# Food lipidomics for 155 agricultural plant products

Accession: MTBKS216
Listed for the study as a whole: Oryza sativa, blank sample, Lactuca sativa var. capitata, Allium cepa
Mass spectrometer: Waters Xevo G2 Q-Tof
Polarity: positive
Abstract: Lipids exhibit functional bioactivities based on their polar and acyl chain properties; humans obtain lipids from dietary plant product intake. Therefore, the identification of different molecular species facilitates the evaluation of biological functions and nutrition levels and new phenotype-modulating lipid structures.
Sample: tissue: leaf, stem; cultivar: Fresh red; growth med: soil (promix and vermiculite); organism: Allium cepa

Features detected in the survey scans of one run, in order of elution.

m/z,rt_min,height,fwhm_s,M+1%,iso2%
171.149,12.81,3.1e2,3,-,-
147.931,12.81,1.2e3,13,-,-
688.473,12.81,3.9e2,3,-,-
195.119,12.81,3.9e2,1,-,-
715.527,12.81,3.2e2,4,-,-
234.057,12.81,2.6e2,2,-,-
139.075,12.83,2.8e2,3,-,-
690.512,12.83,1.0e3,4,-,-
241.202,12.83,3.9e2,2,-,-
118.086,12.83,4.9e2,1,-,-
190.956,12.84,6.8e2,3,-,-
691.510,12.84,4.2e2,4,-,-
129.104,12.84,3.0e2,6,-,-
186.043,12.85,3.5e2,3,-,-
715.489,12.85,3.2e2,2,-,-
129.099,12.86,3.1e2,2,-,-
695.464,12.86,3.9e2,2,-,-
391.288,12.87,4.5e2,1,-,-
171.149,12.87,3.4e2,3,-,-
714.509,12.87,9.1e2,9,-,-
149.921,12.88,4.1e2,2,-,-
200.058,12.89,2.7e2,2,-,-
692.511,12.89,2.6e2,1,-,-
205.076,12.90,2.5e2,2,-,-
188.960,12.90,8.0e2,3,-,-
714.504,12.91,8.1e2,4,-,-
712.500,12.91,4.5e2,3,-,-
758.560,12.91,3.3e2,4,-,-
688.474,12.91,5.8e2,2,-,-
716.511,12.91,3.4e2,2,-,-
207.162,12.92,3.4e2,1,-,-
181.033,12.92,2.8e2,3,-,-
671.445,12.92,2.9e2,2,-,-
186.041,12.93,5.0e2,3,-,-
200.056,12.93,4.7e2,2,-,-
125.983,12.93,2.7e2,2,-,-
205.077,12.94,3.2e2,2,-,-
692.515,12.94,2.6e2,1,-,-
712.478,12.95,3.4e2,2,-,-
716.497,12.95,2.9e2,3,-,-
690.512,12.96,7.7e2,3,-,-
784.571,12.96,2.6e2,3,-,-
186.045,12.97,7.4e2,5,-,-
170.129,12.97,7.1e2,6,-,-
797.507,12.97,3.1e2,2,-,-
200.060,12.97,5.3e2,7,-,-
688.495,12.97,4.3e2,1,-,-
149.024,12.97,3.5e2,2,-,-
691.509,12.98,2.5e2,5,-,-
690.494,12.99,4.9e2,3,-,-
758.586,12.99,3.3e2,2,-,-
181.026,12.99,2.6e2,2,-,-
111.091,13.00,3.1e2,2,-,-
714.514,13.01,5.9e2,3,-,-
188.957,13.02,7.3e2,2,-,-
200.057,13.02,3.5e2,2,-,-
170.128,13.03,4.8e2,3,-,-
149.028,13.04,3.7e2,2,-,-
149.933,13.04,8.0e2,4,-,-
139.044,13.04,2.6e2,2,-,-
190.958,13.05,6.3e2,9,-,-
171.152,13.05,4.2e2,2,-,-
391.284,13.06,2.7e2,2,-,-
147.928,13.08,5.3e2,2,-,-
186.043,13.11,4.3e2,4,-,-
171.152,13.12,2.9e2,2,-,-
149.934,13.13,6.8e2,8,-,-
146.979,13.14,9.8e2,2,-,-
197.000,13.16,4.8e2,1,-,-
190.959,13.17,7.4e2,3,-,-
171.148,13.18,3.0e2,2,-,-
170.135,13.19,3.4e2,2,-,-
111.092,13.19,2.5e2,2,-,-
105.955,13.22,3.7e2,7,-,-
129.102,13.22,2.7e2,6,-,-
188.961,13.22,5.5e2,4,-,-
171.155,13.23,4.6e2,1,-,-
111.096,13.24,3.1e2,2,-,-
103.960,13.24,5.4e2,2,-,-
197.004,13.24,3.3e2,4,-,-
170.128,13.25,6.2e2,7,-,-
147.935,13.26,7.6e2,3,-,-
149.931,13.27,8.3e2,9,-,-
145.989,13.27,2.8e2,2,-,-
147.931,13.28,1.1e3,3,-,-
241.201,13.28,4.5e2,4,-,-
118.091,13.30,2.8e2,3,-,-
170.136,13.31,2.5e2,1,-,-
149.930,13.31,7.5e2,3,-,-
170.131,13.32,9.8e2,1,-,-
147.932,13.32,9.9e2,7,-,-
149.933,13.33,7.4e2,2,-,-
188.962,13.34,8.5e2,2,-,-
103.957,13.34,7.6e2,15,-,-
188.958,13.34,5.8e2,3,-,-
195.119,13.34,2.6e2,2,-,-
118.082,13.35,4.1e2,2,-,-
155.976,13.36,4.6e2,2,-,-
170.128,13.36,4.6e2,2,-,-
196.998,13.36,4.2e2,2,-,-
171.151,13.38,3.2e2,4,-,-
155.973,13.39,4.5e2,2,-,-
170.124,13.40,2.8e2,2,-,-
170.125,13.44,3.0e2,2,-,-
105.957,13.45,3.3e2,2,-,-
171.150,13.46,3.2e2,4,-,-
149.932,13.47,8.1e2,4,-,-
155.979,13.47,2.8e2,1,-,-
188.959,13.48,9.3e2,7,-,-
147.929,13.48,6.3e2,1,-,-
170.130,13.48,5.5e2,2,-,-
197.003,13.50,3.1e2,4,-,-
167.029,13.52,2.8e2,2,-,-
147.933,13.52,5.7e2,3,-,-
241.201,13.53,2.8e2,2,-,-
207.155,13.56,2.5e2,2,-,-
149.929,13.56,5.4e2,5,-,-
391.281,13.57,2.6e2,3,-,-
147.935,13.58,6.8e2,2,-,-
196.998,13.58,5.3e2,2,-,-
105.955,13.59,3.9e2,4,-,-
147.931,13.60,1.0e3,5,-,-
103.959,13.62,3.7e2,3,-,-
149.933,13.62,7.7e2,11,-,-
712.491,13.63,2.7e2,1,-,-
197.002,13.64,3.4e2,5,-,-
190.959,13.65,8.5e2,9,-,-
170.122,13.66,4.9e2,2,-,-
188.957,13.68,5.6e2,3,-,-
171.151,13.68,3.9e2,3,-,-
170.130,13.69,4.4e2,16,-,-
190.959,13.70,5.4e2,3,-,-
197.000,13.70,3.2e2,4,-,-
105.954,13.71,3.3e2,3,-,-
155.974,13.73,2.8e2,2,-,-
149.933,13.74,5.3e2,2,-,-
190.957,13.76,4.3e2,4,-,-
145.991,13.78,2.5e2,2,-,-
171.154,13.79,5.0e2,1,-,-
103.955,13.80,2.5e2,1,-,-
171.137,13.82,2.5e2,2,-,-
188.957,13.83,6.4e2,3,-,-
103.957,13.83,3.3e2,4,-,-
196.999,13.84,2.9e2,4,-,-
190.960,13.84,1.0e3,3,-,-
155.973,13.84,3.6e2,3,-,-
105.953,13.85,3.8e2,2,-,-
146.982,13.85,1.4e3,6,-,-
129.102,13.85,2.7e2,3,-,-
197.003,13.86,3.0e2,2,-,-
103.956,13.89,3.7e2,5,-,-
105.955,13.89,2.7e2,2,-,-
188.962,13.89,5.5e2,8,-,-
149.930,13.90,8.8e2,7,-,-
188.957,13.92,6.2e2,3,-,-
145.985,13.92,3.8e2,2,-,-
171.150,13.93,4.8e2,2,-,-
170.130,13.94,6.1e2,2,-,-
182.987,13.96,2.7e2,2,-,-
149.931,13.98,9.1e2,8,-,-
170.133,13.99,4.4e2,3,-,-
188.958,14.01,6.2e2,8,-,-
197.000,14.01,3.9e2,2,-,-
158.156,14.01,2.9e2,2,-,-
147.933,14.05,1.1e3,6,-,-
190.959,14.06,6.9e2,2,-,-
170.129,14.06,5.5e2,3,-,-
118.084,14.06,4.4e2,2,-,-
197.005,14.09,3.8e2,2,-,-
103.951,14.13,4.0e2,2,-,-
147.935,14.14,8.7e2,3,-,-
155.977,14.14,2.7e2,2,-,-
190.957,14.14,6.4e2,4,-,-
146.978,14.15,1.0e3,4,-,-
103.958,14.19,3.2e2,5,-,-
118.088,14.19,8.7e2,2,-,-
197.001,14.19,4.1e2,5,-,-
170.128,14.20,5.1e2,1,-,-
145.985,14.20,2.5e2,2,-,-
118.084,14.21,4.2e2,2,-,-
149.024,14.21,3.0e2,2,-,-
171.148,14.22,3.4e2,3,-,-
103.955,14.23,4.5e2,5,-,-
188.961,14.24,7.2e2,3,-,-
149.024,14.25,5.7e2,3,-,-
149.931,14.28,9.5e2,11,-,-
103.958,14.28,3.1e2,4,-,-
190.957,14.28,5.9e2,7,-,-
155.967,14.28,2.8e2,1,-,-
105.954,14.31,2.9e2,3,-,-
197.002,14.31,2.5e2,2,-,-
190.960,14.33,6.4e2,2,-,-
103.955,14.33,3.7e2,5,-,-
170.129,14.34,9.6e2,1,-,-
118.087,14.34,4.4e2,3,-,-
147.931,14.35,7.0e2,3,-,-
196.998,14.35,3.0e2,4,-,-
228.195,14.36,4.7e2,2,-,-
197.005,14.36,2.7e2,1,-,-
147.933,14.37,7.5e2,1,-,-
169.087,14.38,3.9e2,2,-,-
182.987,14.39,3.1e2,2,-,-
155.977,14.39,2.8e2,4,-,-
118.085,14.44,6.9e2,1,-,-
188.962,14.45,3.5e2,4,-,-
171.148,14.45,4.1e2,3,-,-
118.090,14.46,3.3e2,1,-,-
